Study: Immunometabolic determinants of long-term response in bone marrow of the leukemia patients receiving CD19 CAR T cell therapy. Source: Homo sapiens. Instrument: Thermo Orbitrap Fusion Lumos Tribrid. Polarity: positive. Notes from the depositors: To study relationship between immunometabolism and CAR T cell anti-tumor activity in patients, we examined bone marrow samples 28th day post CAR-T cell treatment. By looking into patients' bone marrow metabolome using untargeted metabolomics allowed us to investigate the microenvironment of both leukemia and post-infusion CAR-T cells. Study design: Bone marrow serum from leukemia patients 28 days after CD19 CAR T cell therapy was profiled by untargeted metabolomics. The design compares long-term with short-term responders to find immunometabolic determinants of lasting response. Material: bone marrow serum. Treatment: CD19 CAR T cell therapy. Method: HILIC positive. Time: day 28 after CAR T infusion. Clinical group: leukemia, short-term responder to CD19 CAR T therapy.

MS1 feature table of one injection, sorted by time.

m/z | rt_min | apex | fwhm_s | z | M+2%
108.2505 | 7.32 | 9.5e5 | 6 | - | -
500.9919 | 7.32 | 8.0e5 | 5 | - | -
128.7513 | 7.32 | 5.3e5 | 6 | - | -
178.2871 | 7.33 | 2.1e6 | 2 | - | -
269.9931 | 7.33 | 9.7e5 | 6 | - | -
87.7497 | 7.33 | 8.1e5 | 7 | - | -
87.7513 | 7.33 | 7.7e5 | 7 | - | -
381.0117 | 7.33 | 6.5e5 | 8 | - | -
638.0128 | 7.34 | 1.6e6 | 6 | - | -
418.9891 | 7.34 | 1.0e6 | 4 | - | -
268.9670 | 7.35 | 1.7e6 | 7 | - | -
187.0086 | 7.35 | 1.6e6 | 7 | - | -
264.3212 | 7.35 | 6.1e5 | 6 | - | -
268.9717 | 7.36 | 1.3e6 | 8 | - | -
497.9982 | 7.36 | 1.2e6 | 2 | - | -
126.0220 | 7.36 | 1.9e6 | 3 | - | -
148.0038 | 7.36 | 1.3e6 | 2 | - | -
283.0140 | 7.36 | 8.6e5 | 8 | - | -
165.0134 | 7.37 | 2.0e6 | 4 | - | -
297.9887 | 7.37 | 9.5e5 | 4 | - | -
133.9824 | 7.38 | 9.1e5 | 5 | - | -
116.9924 | 7.38 | 5.7e5 | 4 | - | -
162.0139 | 7.39 | 3.0e5 | 2 | - | -
461.9949 | 7.39 | 2.3e5 | 2 | - | -
329.0198 | 7.40 | 6.9e5 | 2 | - | -
326.0564 | 7.40 | 6.8e5 | 4 | - | -
279.0934 | 7.40 | 4.5e5 | 4 | - | -
488.0469 | 7.40 | 3.9e5 | 4 | - | -
335.1100 | 7.40 | 3.3e5 | 4 | - | -
638.9991 | 7.40 | 3.3e5 | 3 | - | -
160.0345 | 7.41 | 1.6e6 | 6 | - | -
178.2902 | 7.41 | 1.5e6 | 5 | - | -
284.9724 | 7.41 | 1.2e6 | 4 | - | -
162.0501 | 7.41 | 7.5e5 | 6 | - | -
498.1125 | 7.41 | 7.2e5 | 5 | - | -
128.9535 | 7.41 | 6.6e5 | 5 | - | -
374.9626 | 7.41 | 5.8e5 | 5 | - | -
366.9753 | 7.41 | 4.8e5 | 5 | - | -
580.1152 | 7.41 | 4.6e5 | 4 | - | -
114.0662 | 7.41 | 4.5e5 | 28 | - | -
406.0438 | 7.41 | 4.4e5 | 4 | - | -
192.0245 | 7.41 | 3.3e5 | 3 | - | -
322.9704 | 7.41 | 3.1e5 | 4 | - | -
292.9600 | 7.42 | 8.8e5 | 4 | - | -
556.9956 | 7.42 | 5.1e5 | 4 | - | -
202.9692 | 7.42 | 4.7e5 | 4 | - | -
242.0375 | 7.42 | 4.1e5 | 4 | - | -
456.9655 | 7.42 | 4.0e5 | 3 | - | -
246.9509 | 7.42 | 3.1e5 | 4 | - | -
326.9572 | 7.42 | 2.9e5 | 4 | - | -
421.2330 | 7.42 | 2.7e5 | 10 | - | -
420.0232 | 7.43 | 1.6e6 | 3 | - | -
618.0756 | 7.43 | 1.1e6 | 3 | - | -
502.0259 | 7.43 | 8.4e5 | 3 | - | -
700.0777 | 7.43 | 5.2e5 | 2 | - | -
195.9955 | 7.43 | 4.3e5 | 3 | - | -
584.0293 | 7.43 | 4.1e5 | 2 | - | -
408.9603 | 7.43 | 3.2e5 | 4 | - | -
448.9785 | 7.43 | 3.1e5 | 3 | - | -
80.9478 | 7.43 | 2.7e5 | 4 | - | -
256.0169 | 7.44 | 2.2e6 | 3 | - | -
104.9975 | 7.44 | 7.9e5 | 4 | - | -
523.0912 | 7.45 | 3.2e5 | 2 | - | -
122.0964 | 7.45 | 2.7e5 | 16 | - | -
134.0601 | 7.45 | 2.1e5 | 2 | - | -
340.0293 | 7.46 | 4.4e5 | 2 | - | -
699.1608 | 7.46 | 3.8e5 | 2 | - | -
721.1437 | 7.46 | 3.2e5 | 3 | - | -
538.0817 | 7.47 | 1.8e6 | 3 | 1 | -
106.0862 | 7.47 | 4.1e5 | 2 | - | -
76.0757 | 7.47 | 3.7e5 | 6 | - | -
204.1344 | 7.47 | 2.0e5 | 3 | - | -
249.0260 | 7.48 | 1.3e6 | 3 | - | -
499.0537 | 7.48 | 1.2e6 | 2 | - | -
521.0354 | 7.48 | 9.5e5 | 2 | - | -
166.0167 | 7.48 | 6.2e5 | 3 | - | -
162.9978 | 7.48 | 5.8e5 | 2 | - | -
204.1230 | 7.48 | 4.3e5 | 4 | - | -
184.9800 | 7.48 | 3.7e5 | 3 | - | -
157.0972 | 7.48 | 2.2e5 | 3 | - | -
437.0231 | 7.49 | 1.4e6 | 3 | - | -
519.0256 | 7.49 | 6.8e5 | 3 | - | -
436.0167 | 7.49 | 6.1e5 | 4 | - | -
262.0382 | 7.49 | 5.8e5 | 2 | - | -
467.1768 | 7.49 | 3.7e5 | 3 | - | -
266.9830 | 7.49 | 3.3e5 | 2 | - | -
489.1587 | 7.49 | 2.0e5 | 3 | - | -
284.0196 | 7.49 | 1.8e5 | 2 | - | -
118.0862 | 7.50 | 5.6e5 | 13 | - | -
518.0198 | 7.50 | 4.3e5 | 3 | - | -
336.1161 | 7.50 | 2.1e5 | 4 | - | -
334.1066 | 7.50 | 1.9e6 | 6 | - | -
679.0132 | 7.50 | 1.7e6 | 5 | 1 | -
186.9856 | 7.50 | 7.6e5 | 6 | - | -
324.0408 | 7.50 | 7.5e5 | 6 | - | -
761.0157 | 7.50 | 6.8e5 | 4 | - | -
178.2873 | 7.50 | 6.1e5 | 5 | - | -
254.9828 | 7.50 | 6.1e5 | 5 | - | -
277.0892 | 7.50 | 6.1e5 | 3 | - | -
416.1097 | 7.50 | 5.1e5 | 6 | - | -
326.0564 | 7.50 | 4.7e5 | 5 | - | -
498.1125 | 7.50 | 4.1e5 | 5 | - | -
72.0808 | 7.50 | 2.8e5 | 31 | - | -
132.1019 | 7.50 | 2.3e5 | 65 | - | -
406.0438 | 7.50 | 2.2e5 | 5 | - | -
266.1732 | 7.50 | 2.0e5 | 26 | - | -
366.9754 | 7.51 | 4.4e5 | 5 | - | -
408.9604 | 7.51 | 4.3e5 | 5 | - | -
165.0135 | 7.51 | 3.7e5 | 3 | - | -
271.0020 | 7.52 | 1.5e6 | 3 | - | -
244.9541 | 7.52 | 9.8e5 | 5 | - | -
104.9961 | 7.52 | 6.4e5 | 9 | - | -
456.9657 | 7.52 | 4.1e5 | 5 | - | -
246.9511 | 7.52 | 3.1e5 | 5 | - | -
448.9783 | 7.52 | 2.8e5 | 5 | - | -
538.9682 | 7.52 | 2.7e5 | 4 | - | -
580.1150 | 7.52 | 2.6e5 | 3 | - | -
179.0793 | 7.52 | 2.5e5 | 3 | - | -
292.9599 | 7.53 | 1.0e6 | 5 | - | -
374.9625 | 7.53 | 7.0e5 | 5 | - | -
226.9880 | 7.53 | 6.6e5 | 5 | - | -
245.1608 | 7.53 | 5.1e5 | 5 | - | -
357.2611 | 7.53 | 4.4e5 | 33 | - | -
267.1430 | 7.53 | 4.1e5 | 5 | - | -
124.0869 | 7.53 | 3.0e5 | 14 | - | -
490.9628 | 7.53 | 2.7e5 | 4 | - | -
326.9569 | 7.53 | 2.7e5 | 5 | - | -
289.1246 | 7.53 | 2.6e5 | 3 | - | -
638.9979 | 7.53 | 2.4e5 | 4 | - | -
476.0466 | 7.54 | 1.3e6 | 3 | 1 | 16
284.9724 | 7.54 | 1.2e6 | 6 | - | -
299.0091 | 7.54 | 7.2e5 | 5 | - | -
558.0496 | 7.54 | 6.5e5 | 3 | - | -
556.9954 | 7.54 | 5.4e5 | 5 | - | -
250.1778 | 7.54 | 5.0e5 | 27 | - | -
188.0681 | 7.54 | 4.7e5 | 3 | - | -
408.3084 | 7.54 | 3.4e5 | 6 | - | -
282.9778 | 7.54 | 3.1e5 | 3 | - | -
166.0863 | 7.54 | 2.8e5 | 3 | - | -
399.1484 | 7.54 | 2.0e5 | 21 | - | -
271.9731 | 7.54 | 1.9e5 | 5 | - | -
252.1400 | 7.54 | 1.8e5 | 12 | - | -
394.0436 | 7.55 | 1.4e6 | 3 | 1 | 22
230.0377 | 7.55 | 1.3e6 | 3 | - | -
140.0682 | 7.55 | 5.0e5 | 12 | - | -
104.9967 | 7.55 | 4.4e5 | 16 | - | -
288.1209 | 7.55 | 2.3e5 | 15 | - | -
104.9981 | 7.55 | 2.2e5 | 16 | - | -
191.0291 | 7.56 | 1.9e5 | 2 | - | -
80.1310 | 7.57 | 1.6e6 | 30 | - | -
104.0707 | 7.57 | 9.0e5 | 5 | - | -
194.1174 | 7.57 | 6.1e5 | 11 | - | -
292.0684 | 7.57 | 4.1e5 | 2 | - | -
104.9875 | 7.57 | 3.7e5 | 8 | - | -
519.0259 | 7.57 | 3.4e5 | 3 | - | -
246.9635 | 7.57 | 2.7e5 | 4 | - | -
332.0323 | 7.57 | 2.6e5 | 2 | - | -
228.9973 | 7.57 | 2.4e5 | 4 | - | -
486.1869 | 7.58 | 1.7e6 | 2 | 1 | -
521.0356 | 7.58 | 1.2e6 | 2 | - | -
437.0232 | 7.58 | 9.2e5 | 2 | - | -
249.0260 | 7.58 | 7.6e5 | 3 | - | -
241.1548 | 7.58 | 5.5e5 | 32 | - | -
166.0166 | 7.58 | 4.6e5 | 2 | - | -
218.0813 | 7.58 | 2.0e5 | 2 | - | -
162.9978 | 7.59 | 2.0e6 | 2 | - | -
184.9800 | 7.59 | 1.9e6 | 2 | - | -
329.0135 | 7.59 | 1.4e6 | 2 | - | -
266.9831 | 7.59 | 1.3e6 | 3 | - | -
348.9859 | 7.60 | 7.7e5 | 3 | - | -
430.9891 | 7.60 | 3.5e5 | 3 | - | -
316.1156 | 7.60 | 3.3e5 | 25 | - | -
310.2354 | 7.60 | 1.9e5 | 10 | - | -
329.1571 | 7.60 | 1.9e5 | 18 | - | -
166.0838 | 7.61 | 2.9e5 | 5 | - | -
251.1367 | 7.62 | 1.3e6 | 9 | - | -
267.0890 | 7.62 | 1.3e6 | 4 | 1 | -
597.0105 | 7.62 | 1.3e6 | 4 | - | -
128.9535 | 7.62 | 9.9e5 | 6 | - | -
244.9541 | 7.62 | 9.5e5 | 14 | - | -
292.9599 | 7.62 | 9.2e5 | 9 | - | -
374.9627 | 7.62 | 5.7e5 | 8 | - | -
679.0130 | 7.62 | 4.2e5 | 5 | 1 | -
263.1369 | 7.62 | 3.9e5 | 9 | - | -
408.9602 | 7.62 | 3.3e5 | 7 | - | -
556.9947 | 7.62 | 2.9e5 | 5 | - | -
144.1019 | 7.62 | 2.8e5 | 5 | - | -
322.9702 | 7.62 | 2.8e5 | 11 | - | -
456.9658 | 7.62 | 2.5e5 | 8 | - | -
333.1400 | 7.62 | 1.8e5 | 9 | - | -
176.1282 | 7.63 | 4.7e5 | 4 | - | -
508.1684 | 7.63 | 4.3e5 | 6 | 1 | -
282.9778 | 7.63 | 3.8e5 | 9 | - | -
246.9511 | 7.63 | 3.1e5 | 14 | - | -
170.0247 | 7.63 | 2.3e5 | 4 | - | -
280.9543 | 7.63 | 1.9e5 | 19 | - | -
271.0024 | 7.64 | 7.8e5 | 7 | - | -
186.9861 | 7.64 | 4.1e5 | 9 | - | -
198.1100 | 7.64 | 3.3e5 | 3 | - | -
104.9883 | 7.64 | 2.8e5 | 8 | - | -
165.0635 | 7.65 | 1.8e6 | 4 | 1 | -
74.0964 | 7.65 | 7.2e5 | 17 | - | -
187.0453 | 7.65 | 4.6e5 | 4 | - | -
349.9328 | 7.65 | 4.1e5 | 4 | - | -
104.9879 | 7.65 | 2.9e5 | 4 | - | -
311.0092 | 7.65 | 2.6e5 | 12 | - | -
118.9715 | 7.65 | 2.3e5 | 18 | - | -
431.9356 | 7.65 | 2.1e5 | 3 | - | -
201.9839 | 7.66 | 1.9e6 | 4 | - | -
143.0815 | 7.66 | 1.1e6 | 4 | - | -
267.9300 | 7.66 | 7.5e5 | 4 | - | -
245.9479 | 7.66 | 7.4e5 | 4 | - | -
134.0188 | 7.66 | 4.6e5 | 4 | - | -
298.0251 | 7.66 | 4.3e5 | 4 | - | -
81.0447 | 7.66 | 3.3e5 | 22 | - | -
90.0550 | 7.66 | 2.3e5 | 4 | - | -
223.9659 | 7.66 | 2.2e5 | 4 | - | -
261.1311 | 7.67 | 3.9e5 | 30 | 1 | -
213.0111 | 7.67 | 3.3e5 | 2 | - | -
300.1208 | 7.67 | 2.9e5 | 29 | - | -
191.0291 | 7.67 | 2.8e5 | 2 | - | -
295.0144 | 7.67 | 1.9e5 | 2 | - | -
117.0658 | 7.68 | 1.2e6 | 2 | - | -
173.0785 | 7.68 | 9.0e5 | 40 | - | -
153.0635 | 7.68 | 2.1e5 | 22 | - | -
128.9535 | 7.69 | 9.7e5 | 8 | - | -
273.1672 | 7.69 | 2.2e5 | 29 | - | -
355.2454 | 7.69 | 1.8e5 | 26 | - | -
161.0297 | 7.70 | 8.3e5 | 4 | - | -
344.9845 | 7.70 | 5.0e5 | 19 | - | -
139.0478 | 7.70 | 4.8e5 | 4 | - | -
325.0360 | 7.70 | 3.4e5 | 4 | - | -
243.0329 | 7.70 | 2.0e5 | 4 | - | -
269.0120 | 7.71 | 2.3e5 | 7 | - | -
125.1073 | 7.72 | 5.8e5 | 14 | - | -
186.9867 | 7.72 | 2.5e5 | 7 | - | -
426.9876 | 7.72 | 2.1e5 | 15 | - | -
212.1030 | 7.73 | 2.3e5 | 4 | - | -
178.2898 | 7.74 | 2.3e5 | 4 | - | -
217.1047 | 7.75 | 1.5e6 | 33 | 1 | -
118.0862 | 7.75 | 7.6e5 | 15 | 1 | -
118.1226 | 7.75 | 3.4e5 | 17 | - | -
341.2662 | 7.75 | 2.6e5 | 31 | - | -
272.0764 | 7.76 | 7.3e5 | 4 | 1 | -
316.0405 | 7.76 | 4.9e5 | 4 | - | -
247.1030 | 7.76 | 2.4e5 | 4 | - | -
96.0444 | 7.76 | 2.2e5 | 5 | - | -
187.0060 | 7.76 | 2.0e5 | 13 | - | -
140.0931 | 7.76 | 1.9e5 | 11 | - | -
95.0604 | 7.76 | 1.8e5 | 29 | - | -
203.1390 | 7.77 | 1.9e6 | 4 | 1 | -
141.0659 | 7.77 | 1.9e6 | 5 | 1 | -
225.1211 | 7.77 | 9.4e5 | 4 | 1 | -
313.2351 | 7.77 | 7.6e5 | 32 | - | -
163.0478 | 7.77 | 2.3e5 | 5 | - | -
185.0299 | 7.77 | 2.1e5 | 5 | - | -
219.0355 | 7.77 | 1.8e5 | 3 | - | -
245.0996 | 7.78 | 2.0e5 | 28 | - | -
83.0604 | 7.79 | 5.7e5 | 19 | - | -
327.2507 | 7.80 | 4.9e5 | 30 | - | -
124.0869 | 7.80 | 4.3e5 | 12 | - | -
80.9478 | 7.80 | 2.8e5 | 20 | - | -
198.9954 | 7.80 | 2.7e5 | 3 | - | -
177.0135 | 7.80 | 2.2e5 | 5 | - | -
377.1664 | 7.80 | 1.9e5 | 21 | - | -
106.0862 | 7.81 | 3.7e5 | 17 | - | -
128.9535 | 7.83 | 7.8e5 | 3 | - | -
262.9817 | 7.84 | 4.8e5 | 20 | - | -
116.0706 | 7.84 | 4.7e5 | 6 | - | -
160.1332 | 7.84 | 3.4e5 | 4 | - | -
277.0272 | 7.84 | 2.5e5 | 5 | - | -
158.9641 | 7.84 | 2.1e5 | 21 | - | -
146.1176 | 7.85 | 7.4e5 | 4 | 1 | -
195.0240 | 7.85 | 7.2e5 | 6 | 1 | -
125.1073 | 7.85 | 7.0e5 | 9 | 1 | -
144.9821 | 7.87 | 1.8e5 | 22 | - | -
198.0873 | 7.88 | 2.8e5 | 4 | - | -
180.9785 | 7.88 | 2.2e5 | 20 | - | -
124.0869 | 7.89 | 5.1e5 | 14 | - | -
247.0926 | 7.89 | 2.7e5 | 4 | - | -
392.1552 | 7.89 | 1.9e5 | 4 | - | -
365.0454 | 7.90 | 3.9e5 | 4 | - | -
132.0652 | 7.90 | 3.3e5 | 2 | - | -
343.0636 | 7.90 | 2.4e5 | 4 | - | -
147.0029 | 7.91 | 2.2e5 | 26 | - | -
497.1252 | 7.91 | 2.1e5 | 2 | - | -
266.0975 | 7.92 | 1.7e6 | 3 | 1 | -
453.1615 | 7.92 | 1.0e6 | 4 | 1 | -
348.1005 | 7.92 | 3.8e5 | 2 | - | -
475.1434 | 7.92 | 2.7e5 | 3 | - | -
126.1365 | 7.93 | 1.7e6 | 5 | - | -
125.0209 | 7.93 | 1.3e6 | 4 | - | -
298.0251 | 7.93 | 1.1e6 | 6 | - | -
200.0683 | 7.93 | 5.1e5 | 4 | - | -
233.0875 | 7.93 | 2.3e5 | 4 | - | -
318.1912 | 7.93 | 2.2e5 | 5 | - | -
216.0219 | 7.94 | 6.5e5 | 6 | - | -
85.0283 | 7.94 | 5.8e5 | 3 | - | -
178.2891 | 7.94 | 5.7e5 | 3 | - | -
218.9877 | 7.94 | 3.6e5 | 2 | - | -
345.1995 | 7.95 | 8.0e5 | 3 | - | -
86.0600 | 7.95 | 6.3e5 | 5 | - | -
189.1233 | 7.95 | 5.3e5 | 5 | - | -
164.3530 | 7.95 | 3.3e5 | 5 | - | -
161.8279 | 7.95 | 3.1e5 | 3 | - | -
159.9176 | 7.95 | 3.0e5 | 4 | - | -
162.9068 | 7.95 | 1.8e5 | 15 | - | -
176.0294 | 7.95 | 1.1e6 | 4 | - | -
327.0516 | 7.95 | 7.4e5 | 5 | - | -
162.3965 | 7.95 | 4.8e5 | 5 | - | -
287.0593 | 7.95 | 3.2e5 | 4 | - | -
409.0547 | 7.95 | 2.4e5 | 5 | - | -
212.9916 | 7.95 | 2.3e5 | 8 | - | -
160.0972 | 7.95 | 2.2e5 | 5 | - | -
438.0810 | 7.95 | 2.2e5 | 4 | - | -
369.0619 | 7.95 | 1.9e5 | 5 | - | -
245.0486 | 7.96 | 9.3e5 | 5 | - | -
211.1053 | 7.96 | 4.6e5 | 5 | - | -
349.1106 | 7.96 | 2.7e5 | 4 | - | -
258.0324 | 7.96 | 2.0e5 | 5 | - | -
592.3175 | 7.96 | 2.0e5 | 5 | - | -
147.0763 | 7.97 | 3.3e5 | 3 | - | -
330.1912 | 7.97 | 2.3e5 | 2 | - | -
90.0575 | 7.98 | 3.5e5 | 3 | - | -
287.0704 | 7.99 | 6.7e5 | 4 | - | -
133.0737 | 7.99 | 6.1e5 | 4 | - | -
114.0661 | 7.99 | 5.6e5 | 3 | - | -
486.1869 | 7.99 | 4.8e5 | 4 | 1 | -
329.0922 | 8.00 | 1.4e6 | 3 | - | -
307.1103 | 8.00 | 9.0e5 | 3 | - | -
118.0862 | 8.00 | 5.8e5 | 12 | - | -
285.1284 | 8.00 | 4.4e5 | 2 | - | -
263.1465 | 8.00 | 3.5e5 | 3 | - | -
440.1220 | 8.00 | 1.9e5 | 3 | - | -
210.0849 | 8.01 | 1.2e6 | 4 | 1 | -
146.0924 | 8.01 | 5.0e5 | 5 | - | -
258.0438 | 8.01 | 2.8e5 | 4 | - | -
171.0764 | 8.01 | 2.6e5 | 6 | - | -
208.0968 | 8.01 | 2.2e5 | 4 | - | -
377.1663 | 8.01 | 2.1e5 | 57 | 1 | -
74.0964 | 8.02 | 9.3e5 | 21 | - | -
553.2464 | 8.02 | 5.1e5 | 4 | 1 | -
327.2506 | 8.02 | 3.3e5 | 19 | - | -
218.9877 | 8.02 | 2.5e5 | 4 | - | -
232.0670 | 8.02 | 2.5e5 | 5 | - | -
575.2280 | 8.02 | 2.2e5 | 4 | - | -
548.2911 | 8.03 | 8.5e5 | 4 | 1 | 6
140.0019 | 8.03 | 4.5e5 | 22 | - | -
83.0603 | 8.04 | 7.0e5 | 6 | - | -
143.1179 | 8.04 | 3.3e5 | 28 | - | -
351.0013 | 8.04 | 1.9e5 | 6 | - | -
268.9985 | 8.05 | 1.7e6 | 9 | 1 | -
313.2351 | 8.05 | 5.7e5 | 18 | 1 | -
148.0969 | 8.05 | 1.9e5 | 5 | - | -
74.0964 | 8.06 | 1.1e6 | 2 | - | -
172.1332 | 8.06 | 8.7e5 | 5 | 1 | -
262.9816 | 8.06 | 3.2e5 | 9 | - | -
146.0812 | 8.07 | 4.0e5 | 4 | - | -
190.0451 | 8.07 | 1.9e5 | 3 | - | -
144.1019 | 8.09 | 1.7e6 | 4 | 1 | -
239.1367 | 8.09 | 3.6e5 | 4 | - | -
128.9535 | 8.10 | 5.2e5 | 7 | - | -
74.0964 | 8.11 | 1.2e6 | 3 | 1 | -
509.2199 | 8.11 | 1.2e6 | 4 | 1 | 7
124.0869 | 8.11 | 5.9e5 | 5 | - | -
531.2019 | 8.11 | 4.0e5 | 4 | 1 | -
126.1365 | 8.12 | 1.7e6 | 13 | - | -
217.1047 | 8.12 | 1.3e6 | 29 | 1 | -
80.1310 | 8.12 | 1.1e6 | 11 | - | -
125.1073 | 8.12 | 8.9e5 | 18 | - | -
173.0785 | 8.12 | 5.6e5 | 29 | 1 | -
399.2506 | 8.12 | 3.8e5 | 55 | - | -
358.1166 | 8.13 | 1.0e6 | 3 | 1 | 13
407.0360 | 8.13 | 3.3e5 | 3 | - | -
175.1078 | 8.14 | 1.5e6 | 4 | 1 | -
385.0539 | 8.14 | 8.8e5 | 3 | 1 | -
363.0721 | 8.14 | 7.1e5 | 3 | 1 | -
219.0717 | 8.14 | 6.9e5 | 4 | 1 | -
197.0897 | 8.15 | 1.4e6 | 4 | 1 | -
132.0767 | 8.15 | 7.6e5 | 5 | - | -
106.0862 | 8.15 | 6.3e5 | 13 | - | -
251.1367 | 8.15 | 4.3e5 | 12 | - | -
246.0325 | 8.15 | 2.7e5 | 4 | - | -
162.0250 | 8.15 | 2.6e5 | 4 | - | -
305.0697 | 8.16 | 8.7e5 | 3 | - | -
140.0430 | 8.16 | 4.5e5 | 4 | - | -
74.0600 | 8.17 | 1.4e6 | 3 | 1 | -
171.1128 | 8.17 | 8.9e5 | 3 | 1 | -
314.0700 | 8.17 | 8.7e5 | 5 | 1 | -
269.1245 | 8.17 | 5.9e5 | 3 | 1 | -
291.1066 | 8.17 | 3.9e5 | 3 | - | -
455.1099 | 8.17 | 3.4e5 | 5 | - | -
420.1466 | 8.18 | 4.0e5 | 4 | 1 | -
531.1817 | 8.18 | 1.9e5 | 4 | 1 | -
102.0550 | 8.19 | 1.3e6 | 6 | - | -
323.0703 | 8.19 | 1.1e6 | 4 | 1 | -
279.1063 | 8.19 | 9.8e5 | 2 | - | -
535.2230 | 8.19 | 7.6e5 | 2 | - | -
429.1466 | 8.19 | 6.5e5 | 2 | - | -
101.0709 | 8.19 | 5.0e5 | 4 | - | -
